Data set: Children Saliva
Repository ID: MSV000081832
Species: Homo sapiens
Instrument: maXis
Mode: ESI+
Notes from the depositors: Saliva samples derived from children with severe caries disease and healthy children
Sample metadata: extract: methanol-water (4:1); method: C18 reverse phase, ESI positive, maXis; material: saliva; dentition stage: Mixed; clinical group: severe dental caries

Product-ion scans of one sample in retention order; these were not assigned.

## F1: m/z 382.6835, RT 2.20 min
{"peakList": {"147.0795": 0.25, "167.0614": 0.08, "187.1045": 0.22, "195.0790": 0.22, "196.0621": 0.17, "217.1362": 0.57, "226.1521": 0.19, "244.1636": 1.00, "272.1743": 0.27, "277.0810": 0.16, "283.8872": 0.08, "302.1917": 0.12, "313.1949": 0.16, "336.4174": 0.17, "341.1755": 0.14, "341.6738": 0.32, "362.2490": 0.17, "373.6722": 0.24, "374.1382": 0.21}}

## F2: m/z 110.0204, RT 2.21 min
{"peakList": {"87.0040": 0.04, "89.5053": 0.36, "90.5201": 0.11, "97.5150": 0.04, "98.5111": 1.00}}

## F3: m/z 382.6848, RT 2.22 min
{"peakList": {"123.0658": 0.23, "130.0847": 0.28, "140.0742": 0.18, "196.0509": 0.18, "209.1238": 0.16, "217.1268": 0.22, "244.1654": 1.00, "259.0742": 0.49, "260.0762": 0.31, "265.1843": 0.15, "276.9088": 0.08, "295.1927": 0.32, "301.0163": 0.24, "305.1698": 0.27, "317.1404": 0.24, "323.2018": 0.05, "342.2289": 0.30, "374.6838": 0.39}}

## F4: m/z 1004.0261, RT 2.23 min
{"peakList": {"88.0749": 0.16, "377.0833": 0.13, "443.9741": 0.08, "521.4670": 0.11, "593.9644": 0.05, "599.0088": 0.06, "761.9426": 0.05, "803.6487": 0.09, "837.9968": 0.06, "849.7491": 0.10, "862.9548": 0.04, "868.7193": 0.04, "869.7565": 0.06, "905.4796": 0.08, "943.9969": 1.00, "944.9818": 0.07, "945.0311": 0.11, "945.9892": 0.15, "947.0230": 0.10, "951.7464": 0.04, "957.9671": 0.06, "961.4969": 0.09}}

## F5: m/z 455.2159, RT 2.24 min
{"peakList": {"194.0773": 0.03, "211.0694": 0.13, "213.0836": 0.27, "215.1394": 1.00, "216.1293": 0.13, "261.9875": 0.11, "295.1895": 0.10, "296.1155": 0.12, "300.0311": 0.20, "314.9044": 0.10, "338.1324": 0.21, "354.1395": 0.16, "436.9125": 0.12}}

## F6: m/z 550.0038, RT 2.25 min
{"peakList": {"115.9659": 0.38, "238.9568": 0.19, "268.8427": 0.12, "323.9402": 0.20, "379.0408": 0.14, "395.4717": 0.24, "455.1846": 0.09, "479.1437": 0.13, "484.8683": 0.14, "526.9984": 1.00, "527.4436": 0.05, "527.4948": 0.24, "529.6162": 0.22, "538.4964": 0.15, "547.2297": 0.10, "548.1688": 0.10}}

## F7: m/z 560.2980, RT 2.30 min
{"peakList": {"167.0922": 0.14, "203.1004": 0.06, "204.1065": 0.03, "204.9995": 0.14, "217.0878": 0.13, "217.1165": 1.00, "231.0962": 0.07, "296.1473": 0.16, "312.9113": 0.21, "321.9237": 0.13, "330.2119": 0.07, "344.1795": 0.17, "353.2990": 0.08, "418.8117": 0.11, "422.8941": 0.17, "448.9514": 0.17, "454.0920": 0.15, "472.1442": 0.13, "480.2625": 0.11, "494.9843": 0.14, "505.5306": 0.17, "535.3019": 0.06, "560.2967": 0.69}}

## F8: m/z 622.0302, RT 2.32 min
{"peakList": {"167.9396": 0.03, "228.8824": 0.03, "228.9059": 0.04, "229.9255": 0.07, "238.9749": 0.03, "245.9376": 0.03, "267.9359": 0.03, "269.9390": 0.04, "270.9375": 0.03, "285.9491": 0.04, "291.9445": 0.03, "311.9468": 0.03, "341.9324": 0.03, "352.9406": 0.03, "394.9518": 0.05, "395.9586": 0.03, "413.9764": 0.04, "420.3028": 0.03, "455.9850": 0.04, "461.1458": 0.03, "477.9850": 0.04, "489.7956": 0.03, "496.1275": 0.03, "518.2366": 0.04, "539.9615": 0.04, "540.0106": 0.12, "541.0262": 0.03, "622.0303": 1.00}}

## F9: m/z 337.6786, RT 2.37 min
{"peakList": {"131.0549": 0.12, "143.1155": 0.46, "144.1231": 0.11, "147.0750": 0.36, "153.0854": 0.12, "169.1002": 0.26, "171.1117": 1.00, "182.0771": 0.13, "217.1286": 0.09, "222.9563": 0.15, "235.1182": 0.10, "244.1292": 0.69, "273.1338": 0.03, "273.3392": 0.20, "290.8972": 0.12, "295.2023": 0.16, "314.1099": 0.05, "315.8689": 0.13, "327.1748": 0.11}}

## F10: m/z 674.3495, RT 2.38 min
{"peakList": {"226.1043": 0.17, "227.1021": 0.13, "244.1298": 1.00, "245.1364": 0.12, "262.1245": 0.13, "288.0850": 0.16, "296.1580": 0.09, "343.0517": 0.12, "391.1504": 0.14, "407.1767": 0.10, "430.9246": 0.13, "431.2252": 0.16, "437.7875": 0.10, "482.7965": 0.14, "489.0878": 0.11, "504.2449": 0.66, "505.2523": 0.10, "506.5656": 0.13, "567.8398": 0.14, "578.7524": 0.10, "616.2029": 0.14, "617.0798": 0.10, "622.1136": 0.10, "638.1008": 0.07, "644.9355": 0.09, "654.8480": 0.06, "656.9727": 0.04, "674.3484": 0.67}}

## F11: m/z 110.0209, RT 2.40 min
{"peakList": {"90.9516": 0.09, "97.5177": 0.21, "98.5109": 1.00, "99.0142": 0.39}}

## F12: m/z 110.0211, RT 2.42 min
{"peakList": {"77.9980": 0.05, "89.5063": 0.19, "98.5126": 1.00, "99.0086": 0.28}}
